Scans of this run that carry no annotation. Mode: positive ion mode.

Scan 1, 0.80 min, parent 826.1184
Peak, Mass, intensity
1, 622.0284, 100
2, 188.0701, 30
3, 623.0318, 13
4, 205.0973, 8
5, 189.0736, 4

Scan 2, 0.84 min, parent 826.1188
Peak, Mass, intensity
1, 622.0288, 100
2, 188.0702, 33
3, 623.0323, 13
4, 205.0971, 7
5, 189.0730, 3

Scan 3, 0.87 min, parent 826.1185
Peak, Mass, intensity
1, 622.0287, 100
2, 188.0703, 33
3, 623.0313, 14
4, 205.0974, 9
5, 189.0725, 4
6, 146.0598, 3

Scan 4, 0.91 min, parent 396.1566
Peak, Mass, intensity
1, 188.0703, 100
2, 146.0601, 33
3, 144.0799, 11
4, 205.0979, 10
5, 189.0718, 9
6, 159.0928, 7
7, 147.0654, 4

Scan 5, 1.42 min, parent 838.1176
Peak, Mass, intensity
1, 622.0294, 100
2, 144.0779, 24
3, 217.0969, 14
4, 623.0356, 8
5, 624.0363, 4
6, 540.0095, 4
7, 145.0792, 4
8, 623.0975, 3

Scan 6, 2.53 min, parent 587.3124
Peak, Mass, intensity
1, 301.0728, 100
2, 302.0756, 14
3, 269.1768, 13
4, 216.0984, 10
5, 558.0153, 7
6, 226.0246, 6
7, 303.0784, 5
8, 167.0789, 4
9, 233.1539, 4
10, 396.1796, 4
11, 116.0668, 4
12, 202.0722, 4
13, 199.0733, 4
14, 585.2349, 3

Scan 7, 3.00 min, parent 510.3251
Peak, Mass, intensity
1, 213.1237, 100
2, 199.1809, 32
3, 227.1733, 26
4, 136.0777, 23
5, 141.0987, 21
6, 121.0829, 18
7, 284.1619, 18
8, 120.0782, 14
9, 216.1230, 14
10, 116.0688, 13
11, 86.0961, 13
12, 249.1266, 13
13, 148.0801, 13
14, 494.1408, 13

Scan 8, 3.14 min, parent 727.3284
Peak, Mass, intensity
1, 233.1641, 100
2, 120.0815, 44
3, 407.1951, 32
4, 261.1591, 30
5, 245.0779, 21
6, 234.1645, 15
7, 727.3383, 14
8, 147.1083, 12
9, 373.1346, 12
10, 623.0348, 12
11, 159.0748, 12
12, 507.2577, 11
13, 187.0717, 10
14, 130.0456, 10

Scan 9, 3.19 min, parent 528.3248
Peak, Mass, intensity
1, 525.2883, 100
2, 526.2920, 21
3, 199.1450, 19
4, 171.1504, 16
5, 215.1023, 13
6, 312.0888, 12
7, 201.1238, 12
8, 408.1622, 12
9, 216.0964, 12
10, 229.1241, 12
11, 215.1449, 12
12, 86.0972, 11
13, 171.1107, 11
14, 183.1108, 11

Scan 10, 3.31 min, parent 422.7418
Peak, Mass, intensity
1, 201.1239, 100
2, 244.0919, 57
3, 226.0822, 34
4, 199.0700, 25
5, 156.1025, 20
6, 147.1099, 17
7, 130.0853, 16
8, 357.1771, 15
9, 260.1955, 14
10, 227.0670, 11
11, 200.1376, 10
12, 229.1188, 9
13, 86.0956, 9
14, 216.0951, 9

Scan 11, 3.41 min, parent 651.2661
Peak, Mass, intensity
1, 321.1435, 100
2, 303.1313, 64
3, 245.1098, 26
4, 120.0779, 17
5, 304.1422, 16
6, 153.0648, 14
7, 261.1216, 13
8, 287.1380, 13
9, 449.2030, 12
10, 136.0757, 12
11, 129.1012, 10
12, 319.1308, 10
13, 381.1212, 10
14, 466.1460, 10

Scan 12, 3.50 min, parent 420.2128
Peak, Mass, intensity
1, 146.0954, 100
2, 307.1296, 20
3, 259.1826, 18
4, 112.1115, 15
5, 120.0799, 8
6, 95.0890, 7
7, 147.1003, 7
8, 376.1247, 6
9, 233.0762, 6
10, 201.1199, 5
11, 211.1044, 5
12, 180.1158, 5
13, 146.0626, 4
14, 225.0791, 4

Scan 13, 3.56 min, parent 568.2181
Peak, Mass, intensity
1, 197.1180, 100
2, 196.1117, 31
3, 198.1223, 14

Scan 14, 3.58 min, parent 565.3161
Peak, Mass, intensity
1, 197.1184, 100
2, 196.1123, 51
3, 147.1143, 11
4, 209.0946, 10
5, 181.0973, 10
6, 120.0785, 7
7, 198.1203, 7
8, 155.0784, 6
9, 205.0978, 5
10, 458.2394, 5
11, 200.1394, 5
12, 381.2099, 5
13, 249.1589, 5
14, 229.1121, 5

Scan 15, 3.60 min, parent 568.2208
Peak, Mass, intensity
1, 197.1180, 100
2, 196.1119, 26
3, 198.1218, 15

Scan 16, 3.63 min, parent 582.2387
Peak, Mass, intensity
1, 211.1336, 100
2, 210.1274, 36
3, 212.1379, 13
4, 197.1185, 3

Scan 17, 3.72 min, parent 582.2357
Peak, Mass, intensity
1, 211.1337, 100
2, 210.1272, 23
3, 212.1361, 18

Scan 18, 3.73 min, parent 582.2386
Peak, Mass, intensity
1, 211.1336, 100
2, 210.1272, 25
3, 212.1358, 15

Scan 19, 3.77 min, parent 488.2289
Peak, Mass, intensity
1, 183.1020, 100
2, 182.0962, 21
3, 184.1066, 10
4, 485.3034, 7
5, 166.0759, 4

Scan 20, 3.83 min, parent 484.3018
Peak, Mass, intensity
1, 183.1018, 100
2, 182.0960, 48
3, 484.3004, 46
4, 156.0767, 23
5, 466.2881, 13
6, 385.0524, 8
7, 420.2829, 7
8, 175.1185, 7
9, 438.2921, 7
10, 110.0733, 6
11, 173.1315, 6
12, 439.2879, 6
13, 116.0685, 5
14, 482.2894, 5

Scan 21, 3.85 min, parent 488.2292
Peak, Mass, intensity
1, 183.1025, 100
2, 182.0966, 25
3, 184.1060, 12

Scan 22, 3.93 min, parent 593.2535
Peak, Mass, intensity
1, 197.1183, 100
2, 196.1113, 20
3, 198.1213, 10

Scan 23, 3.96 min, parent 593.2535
Peak, Mass, intensity
1, 197.1180, 100
2, 196.1120, 25
3, 198.1201, 13

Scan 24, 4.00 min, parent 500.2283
Peak, Mass, intensity
1, 197.1181, 100
2, 196.1123, 25
3, 198.1219, 12
4, 213.1144, 6

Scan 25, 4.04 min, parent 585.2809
Peak, Mass, intensity
1, 585.2847, 100
2, 297.1611, 14
3, 278.1368, 12
4, 558.0227, 11
5, 197.1195, 11
6, 329.1449, 7
7, 296.1508, 7
8, 279.1468, 5
9, 211.1281, 5
10, 196.1085, 5
11, 277.1297, 4
12, 251.1282, 4
13, 183.0993, 4
14, 175.1156, 4

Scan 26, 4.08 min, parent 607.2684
Peak, Mass, intensity
1, 211.1335, 100
2, 210.1288, 29
3, 212.1352, 17
4, 197.1185, 4
5, 159.0892, 4

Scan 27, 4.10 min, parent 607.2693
Peak, Mass, intensity
1, 211.1334, 100
2, 210.1269, 28
3, 212.1382, 15

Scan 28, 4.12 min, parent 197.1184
Peak, Mass, intensity
1, 197.1167, 100
2, 155.0847, 50
3, 182.0963, 43
4, 154.0759, 33
5, 181.0879, 26
6, 153.0673, 20
7, 180.0809, 15
8, 166.0741, 14
9, 92.0596, 8
10, 165.0682, 7
11, 194.0953, 7
12, 183.0944, 7
13, 167.0755, 6
14, 107.0551, 5

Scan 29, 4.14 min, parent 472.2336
Peak, Mass, intensity
1, 183.1024, 100
2, 182.0962, 27
3, 184.1059, 13

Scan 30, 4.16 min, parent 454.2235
Peak, Mass, intensity
1, 183.1021, 100
2, 110.0733, 27
3, 451.2914, 15
4, 276.1038, 13
5, 188.0690, 12
6, 452.3031, 11
7, 111.0735, 11
8, 451.2567, 11
9, 117.0810, 11
10, 245.1983, 10
11, 329.1561, 10
12, 213.1627, 10
13, 197.1167, 10
14, 95.0884, 9

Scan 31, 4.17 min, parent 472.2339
Peak, Mass, intensity
1, 183.1021, 100
2, 182.0967, 33
3, 184.1055, 13

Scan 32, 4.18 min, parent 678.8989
Peak, Mass, intensity
1, 219.1492, 100
2, 247.1452, 39
3, 120.0801, 33
4, 441.7713, 24
5, 226.1182, 14
6, 283.1390, 11
7, 374.2375, 10
8, 487.3238, 9
9, 396.2242, 8
10, 248.1485, 8
11, 220.1501, 7
12, 657.4296, 7
13, 511.2532, 7
14, 658.4413, 6

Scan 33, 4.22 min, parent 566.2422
Peak, Mass, intensity
1, 211.1337, 100
2, 210.1274, 25
3, 212.1366, 15
4, 197.1194, 3

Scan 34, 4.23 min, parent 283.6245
Peak, Mass, intensity
1, 197.1176, 100
2, 196.1104, 23
3, 198.1210, 19
4, 211.1348, 12
5, 120.0799, 9
6, 212.1427, 7
7, 183.1092, 7
8, 210.1228, 6
9, 176.0732, 5
10, 117.0709, 4
11, 182.0979, 4
12, 119.0727, 4
13, 135.0314, 3
14, 184.1087, 3

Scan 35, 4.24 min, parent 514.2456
Peak, Mass, intensity
1, 211.1336, 100
2, 210.1273, 25
3, 212.1362, 12
4, 197.1181, 8

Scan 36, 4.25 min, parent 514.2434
Peak, Mass, intensity
1, 211.1333, 100
2, 210.1277, 26
3, 212.1364, 14
4, 197.1175, 10

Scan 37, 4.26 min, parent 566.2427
Peak, Mass, intensity
1, 211.1335, 100
2, 277.0733, 36
3, 195.1019, 33
4, 210.1267, 30
5, 212.1398, 13
6, 197.1172, 13
7, 196.1092, 11
8, 276.0669, 10
9, 194.0952, 7
10, 278.0741, 6
11, 337.1059, 5
12, 440.2777, 5
13, 279.0769, 4
14, 159.0763, 4

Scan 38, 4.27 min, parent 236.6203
Peak, Mass, intensity
1, 183.1019, 100
2, 182.0957, 33
3, 166.0753, 18
4, 184.1061, 15
5, 181.0858, 11
6, 172.0383, 11
7, 146.0583, 8
8, 199.0719, 7
9, 165.0686, 7
10, 116.0499, 6
11, 180.0836, 6
12, 167.0785, 6
13, 144.0434, 6
14, 129.0571, 3

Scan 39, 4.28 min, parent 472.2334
Peak, Mass, intensity
1, 183.1021, 100
2, 182.0959, 26
3, 184.1053, 12

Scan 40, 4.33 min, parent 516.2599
Peak, Mass, intensity
1, 211.1338, 100
2, 210.1275, 24
3, 197.1185, 18
4, 212.1369, 15
5, 516.2593, 11
6, 196.1116, 6

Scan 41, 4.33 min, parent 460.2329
Peak, Mass, intensity
1, 197.1180, 100
2, 196.1115, 31
3, 198.1209, 13

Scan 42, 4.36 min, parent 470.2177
Peak, Mass, intensity
1, 183.1024, 100
2, 303.0489, 26
3, 182.0965, 21
4, 184.1065, 18
5, 304.0515, 5

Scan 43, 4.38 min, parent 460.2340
Peak, Mass, intensity
1, 197.1179, 100
2, 196.1118, 32
3, 183.1022, 23
4, 198.1194, 13
5, 182.0978, 9

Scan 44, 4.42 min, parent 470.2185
Peak, Mass, intensity
1, 183.1023, 100
2, 182.0954, 31
3, 184.1043, 13
4, 158.1190, 3

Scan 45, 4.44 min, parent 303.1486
Peak, Mass, intensity
1, 197.1174, 100
2, 211.1336, 41
3, 196.1125, 34
4, 212.1376, 16
5, 210.1251, 14
6, 198.1221, 12
7, 183.1048, 5
8, 230.1533, 5
9, 119.0718, 5
10, 286.1597, 3

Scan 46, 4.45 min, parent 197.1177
Peak, Mass, intensity
1, 197.1179, 100
2, 182.0945, 66
3, 155.0843, 59
4, 154.0762, 33
5, 195.1029, 15
6, 181.0855, 15
7, 153.0676, 9
8, 167.0833, 9
9, 166.0790, 8
10, 183.0979, 8
11, 174.9859, 7
12, 165.0684, 7
13, 128.0614, 6
14, 91.0545, 6

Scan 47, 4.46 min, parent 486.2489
Peak, Mass, intensity
1, 197.1181, 100
2, 196.1118, 38
3, 198.1213, 18

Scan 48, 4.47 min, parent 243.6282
Peak, Mass, intensity
1, 183.1021, 100
2, 182.0964, 42
3, 197.1182, 31
4, 196.1117, 16
5, 184.1057, 11
6, 198.1212, 8
7, 146.0598, 5
8, 166.0781, 4
9, 181.0885, 4
10, 169.0887, 4

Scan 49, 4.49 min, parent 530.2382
Peak, Mass, intensity
1, 225.1129, 100
2, 183.1025, 24
3, 224.1063, 19
4, 226.1164, 14
5, 182.0959, 10
6, 184.0897, 6

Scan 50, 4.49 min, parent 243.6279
Peak, Mass, intensity
1, 183.1024, 100
2, 197.1172, 25
3, 182.0925, 21
4, 196.1100, 12
5, 132.1024, 8
6, 167.0915, 7
7, 198.1298, 7
8, 184.1055, 5
9, 228.2263, 5
10, 201.1139, 5
11, 91.0583, 5
12, 199.1015, 4
13, 166.0750, 4
14, 200.1027, 4

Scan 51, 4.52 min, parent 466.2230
Peak, Mass, intensity
1, 197.1178, 100
2, 183.1018, 23
3, 196.1105, 17
4, 198.1225, 11
5, 182.0938, 6
6, 466.2195, 5
7, 237.1126, 3

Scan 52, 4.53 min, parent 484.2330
Peak, Mass, intensity
1, 197.1180, 100
2, 196.1117, 24
3, 198.1214, 13

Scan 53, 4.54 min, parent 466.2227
Peak, Mass, intensity
1, 197.1182, 100
2, 196.1123, 44
3, 183.1016, 20
4, 198.1222, 17
5, 182.0954, 14
6, 139.0503, 8
7, 200.1557, 5
8, 466.2283, 4
9, 226.1249, 3
10, 107.0501, 3
11, 199.1121, 3
12, 449.2660, 3
13, 145.1012, 3

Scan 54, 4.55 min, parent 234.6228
Peak, Mass, intensity
1, 183.1030, 100
2, 197.1172, 60
3, 196.1146, 36
4, 182.0955, 28
5, 172.0372, 23
6, 198.1210, 21
7, 184.1121, 18
8, 180.0795, 15
9, 181.0843, 13
10, 146.0632, 10
11, 165.0705, 9
12, 146.0952, 9
13, 188.0693, 8
14, 169.0916, 8

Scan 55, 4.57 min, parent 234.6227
Peak, Mass, intensity
1, 183.1011, 100
2, 197.1174, 77
3, 182.0960, 43
4, 172.0383, 23
5, 196.1123, 20
6, 198.1234, 15
7, 144.0421, 12
8, 91.0468, 12
9, 181.0883, 11
10, 200.1026, 11
11, 184.1069, 10
12, 116.0495, 8
13, 163.0628, 6
14, 154.0718, 6

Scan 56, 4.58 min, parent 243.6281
Peak, Mass, intensity
1, 183.1021, 100
2, 197.1177, 97
3, 182.0953, 45
4, 196.1113, 33
5, 172.0385, 27
6, 198.1219, 17
7, 184.1056, 15
8, 144.0442, 13
9, 181.0875, 12
10, 99.0630, 11
11, 91.0484, 10
12, 116.0489, 9
13, 200.1050, 6
14, 163.0623, 5

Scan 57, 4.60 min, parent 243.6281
Peak, Mass, intensity
1, 183.1021, 100
2, 197.1180, 68
3, 182.0960, 39
4, 196.1117, 25
5, 184.1068, 18
6, 198.1215, 15
7, 172.0387, 13
8, 181.0876, 11
9, 144.0455, 9
10, 200.1033, 9
11, 99.0640, 8
12, 91.0494, 6
13, 166.0743, 6
14, 169.0901, 4

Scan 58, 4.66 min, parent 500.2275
Peak, Mass, intensity
1, 211.0971, 100
2, 210.0911, 20
3, 212.1007, 13
4, 183.1022, 9
5, 184.0870, 4
6, 197.1177, 4

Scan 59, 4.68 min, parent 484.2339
Peak, Mass, intensity
1, 197.1180, 100
2, 196.1119, 25
3, 198.1212, 14

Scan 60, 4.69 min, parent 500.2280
Peak, Mass, intensity
1, 211.1337, 100
2, 197.1174, 37
3, 211.0974, 36
4, 212.1373, 20
5, 210.1274, 11
6, 210.0917, 10
7, 196.1114, 9
8, 198.1212, 7
9, 212.1016, 5
10, 183.1026, 4

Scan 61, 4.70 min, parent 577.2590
Peak, Mass, intensity
1, 197.1180, 100
2, 196.1107, 26
3, 198.1202, 11

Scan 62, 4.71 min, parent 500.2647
Peak, Mass, intensity
1, 211.1336, 100
2, 197.1180, 33
3, 500.2644, 27
4, 210.1275, 18
5, 212.1369, 15
6, 196.1116, 7
7, 198.1214, 5

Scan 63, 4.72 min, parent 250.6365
Peak, Mass, intensity
1, 197.1175, 100
2, 196.1124, 29
3, 198.1222, 17
4, 211.1322, 12
5, 182.0943, 5
6, 183.1031, 5
7, 212.1384, 5
8, 163.0613, 4
9, 210.1270, 4

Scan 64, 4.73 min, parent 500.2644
Peak, Mass, intensity
1, 211.1334, 100
2, 197.1178, 42
3, 210.1273, 31
4, 500.2639, 21
5, 212.1369, 15
6, 196.1116, 15
7, 198.1215, 6
8, 211.0975, 4

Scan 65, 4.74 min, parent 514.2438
Peak, Mass, intensity
1, 225.1129, 100
2, 183.1023, 33
3, 224.1065, 29
4, 226.1160, 15
5, 182.0958, 10
6, 184.0870, 8
7, 211.1341, 5

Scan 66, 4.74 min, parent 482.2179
Peak, Mass, intensity
1, 197.1177, 100
2, 196.1117, 31
3, 198.1216, 12
4, 357.1586, 4
5, 358.1635, 3

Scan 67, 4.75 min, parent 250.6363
Peak, Mass, intensity
1, 197.1174, 100
2, 196.1118, 65
3, 198.1209, 18
4, 211.1311, 14
5, 183.0987, 8
6, 210.1283, 7
7, 214.1168, 7
8, 181.0907, 5
9, 93.0728, 4
10, 182.1145, 4
11, 162.0543, 4
12, 116.0570, 3
13, 105.0711, 3
14, 77.0371, 3

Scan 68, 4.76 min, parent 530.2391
Peak, Mass, intensity
1, 225.1125, 100
2, 183.1023, 39
3, 241.1081, 36
4, 224.1068, 34
5, 197.1189, 28
6, 182.0969, 14
7, 240.1031, 12
8, 196.1104, 11
9, 226.1163, 11
10, 184.0874, 5
11, 242.1078, 4
12, 184.1038, 4
13, 156.0777, 4
14, 198.1197, 3

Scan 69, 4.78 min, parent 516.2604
Peak, Mass, intensity
1, 225.1119, 100
2, 197.1176, 71
3, 226.1185, 58
4, 183.1004, 46
5, 224.1066, 34
6, 182.0971, 34
7, 211.1349, 31
8, 227.1254, 20
9, 185.1176, 19
10, 212.1402, 18
11, 184.1003, 18
12, 513.3110, 16
13, 201.1221, 15
14, 171.1143, 14

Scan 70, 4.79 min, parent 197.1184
Peak, Mass, intensity
1, 197.1183, 100
2, 182.0940, 75
3, 155.0839, 69
4, 181.0883, 46
5, 154.0782, 26
6, 195.1014, 12
7, 180.0817, 12
8, 166.0759, 11
9, 156.0852, 10
10, 153.0694, 9
11, 183.0975, 9
12, 194.0953, 7
13, 168.0916, 7
14, 167.0798, 5

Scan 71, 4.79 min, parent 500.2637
Peak, Mass, intensity
1, 211.1343, 100
2, 210.1282, 16
3, 212.1376, 16
4, 197.1185, 12
5, 500.2656, 6
6, 211.0984, 5
7, 196.1123, 5

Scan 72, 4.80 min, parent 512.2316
Peak, Mass, intensity
1, 225.1137, 100
2, 224.1082, 30
3, 183.1030, 24
4, 226.1167, 11
5, 184.0877, 7
6, 465.2530, 6
7, 182.0947, 6
8, 447.2405, 5

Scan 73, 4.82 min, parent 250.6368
Peak, Mass, intensity
1, 197.1187, 100
2, 196.1125, 31
3, 98.0556, 29
4, 211.1344, 22
5, 198.1217, 16
6, 106.0713, 13
7, 210.1271, 10
8, 172.0390, 6
9, 212.1384, 6
10, 166.0751, 5
11, 214.1215, 5
12, 163.0645, 4
13, 99.0620, 3
14, 144.0444, 3

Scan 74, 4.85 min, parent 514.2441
Peak, Mass, intensity
1, 225.1129, 100
2, 224.1073, 28
3, 183.1026, 25
4, 226.1166, 12
5, 182.0955, 8
6, 184.0866, 6

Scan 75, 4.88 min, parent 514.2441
Peak, Mass, intensity
1, 225.1127, 100
2, 224.1066, 26
3, 183.1008, 25
4, 184.0863, 12
5, 226.1158, 11
6, 182.0952, 8
7, 211.0970, 4

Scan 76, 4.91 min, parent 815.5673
Peak, Mass, intensity
1, 353.2465, 100
2, 389.2684, 70
3, 371.2573, 68
4, 354.2514, 40
5, 407.2780, 33
6, 373.2745, 31
7, 335.2356, 30
8, 355.2621, 30
9, 372.2570, 20
10, 307.2394, 16
11, 271.1663, 15
12, 129.1072, 12
13, 243.1356, 10
14, 408.2844, 10

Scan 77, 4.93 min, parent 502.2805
Peak, Mass, intensity
1, 197.1181, 100
2, 211.1337, 91
3, 502.2808, 63
4, 196.1109, 33
5, 211.0971, 32
6, 210.1269, 25
7, 212.1381, 20
8, 198.1200, 17
9, 210.0908, 10
10, 212.0981, 6
11, 183.1009, 5
12, 179.0940, 3

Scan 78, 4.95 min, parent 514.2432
Peak, Mass, intensity
1, 225.1127, 100
2, 224.1064, 19
3, 226.1160, 15
4, 184.0852, 12
5, 183.1017, 5
6, 183.0795, 5

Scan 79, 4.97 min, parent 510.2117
Peak, Mass, intensity
1, 225.1122, 100
2, 224.1071, 78
3, 447.2401, 20
4, 465.2522, 20
5, 184.0860, 19
6, 183.0988, 14
7, 483.2604, 14
8, 183.0827, 13
9, 226.1145, 7
10, 429.2322, 5
11, 466.2485, 4
12, 484.2692, 4
13, 182.0955, 4
14, 448.2524, 3

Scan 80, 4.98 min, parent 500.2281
Peak, Mass, intensity
1, 211.1333, 100
2, 211.0975, 96
3, 197.1173, 30
4, 210.0909, 24
5, 212.1369, 19
6, 210.1268, 16
7, 212.1024, 13
8, 196.1113, 9
9, 183.1026, 8
10, 184.0860, 5
11, 198.1192, 3

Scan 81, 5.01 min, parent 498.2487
Peak, Mass, intensity
1, 211.1338, 100
2, 210.1271, 22
3, 197.1179, 18
4, 212.1372, 12
5, 196.1109, 6

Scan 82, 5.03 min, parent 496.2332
Peak, Mass, intensity
1, 211.1334, 100
2, 210.1273, 83
3, 197.1179, 27
4, 196.1115, 23
5, 212.1379, 3

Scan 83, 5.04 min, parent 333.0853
Peak, Mass, intensity
1, 287.0811, 100
2, 305.0930, 100
3, 259.0861, 42
4, 288.0854, 22
5, 260.0905, 22
6, 105.0325, 15
7, 149.0588, 15
8, 229.0637, 7
9, 333.0833, 7
10, 193.0472, 7
11, 306.0956, 7
12, 157.0781, 6
13, 211.0490, 6
14, 241.0746, 6

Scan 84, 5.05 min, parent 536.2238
Peak, Mass, intensity
1, 263.0598, 100
2, 183.1052, 41
3, 262.0504, 31
4, 264.0597, 22
5, 516.3301, 16
6, 536.2253, 12
7, 534.3381, 11
8, 407.2986, 10
9, 184.1069, 10
10, 409.2818, 9
11, 383.2204, 9
12, 399.3281, 8
13, 123.1147, 8
14, 173.1339, 8

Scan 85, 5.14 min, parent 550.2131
Peak, Mass, intensity
1, 277.0746, 100
2, 196.1089, 55
3, 195.1023, 44
4, 276.0691, 21
5, 278.0749, 18
6, 194.0944, 10
7, 197.1162, 6
8, 279.0717, 5
9, 213.1125, 5
10, 159.0659, 4
11, 548.3830, 3

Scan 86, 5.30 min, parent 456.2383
Peak, Mass, intensity
1, 183.1021, 100
2, 182.0959, 19
3, 184.1057, 12

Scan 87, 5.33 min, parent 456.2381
Peak, Mass, intensity
1, 183.1021, 100
2, 182.0957, 27
3, 184.1054, 13

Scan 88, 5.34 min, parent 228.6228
Peak, Mass, intensity
1, 183.1013, 100
2, 166.0757, 53
3, 182.0967, 51
4, 199.0754, 25
5, 165.0694, 21
6, 167.0813, 21
7, 184.1085, 21
8, 135.0907, 10
9, 180.0778, 10
10, 131.0720, 9
11, 174.0559, 9
12, 200.0759, 8
13, 198.0660, 7
14, 83.0874, 6

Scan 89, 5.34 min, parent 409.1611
Peak, Mass, intensity
1, 409.1566, 100
2, 159.1151, 18
3, 255.2099, 13
4, 355.2569, 12
5, 145.1014, 11
6, 337.2444, 10
7, 163.1476, 9
8, 299.7532, 9
9, 109.1016, 8
10, 327.1013, 8
11, 173.1256, 8
12, 178.0930, 8
13, 256.1080, 8
14, 309.2568, 7

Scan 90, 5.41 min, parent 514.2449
Peak, Mass, intensity
1, 225.1125, 100
2, 224.1062, 27
3, 183.1020, 26
4, 226.1165, 13
5, 197.1191, 9
6, 182.0952, 8
7, 184.0869, 8
8, 211.1353, 6
9, 257.1406, 5

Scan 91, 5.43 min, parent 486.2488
Peak, Mass, intensity
1, 213.1127, 100
2, 212.1066, 22
3, 214.1161, 14
4, 274.1431, 12
5, 198.0893, 10
6, 146.0599, 9
7, 185.1176, 3

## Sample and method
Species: Mus musculus
MS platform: impact
Study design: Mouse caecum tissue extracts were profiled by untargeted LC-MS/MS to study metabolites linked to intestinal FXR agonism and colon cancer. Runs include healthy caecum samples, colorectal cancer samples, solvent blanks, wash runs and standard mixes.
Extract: methanol-water (1:1)
Method: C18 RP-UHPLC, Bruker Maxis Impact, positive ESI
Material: caecum tissue
Health: healthy
Study: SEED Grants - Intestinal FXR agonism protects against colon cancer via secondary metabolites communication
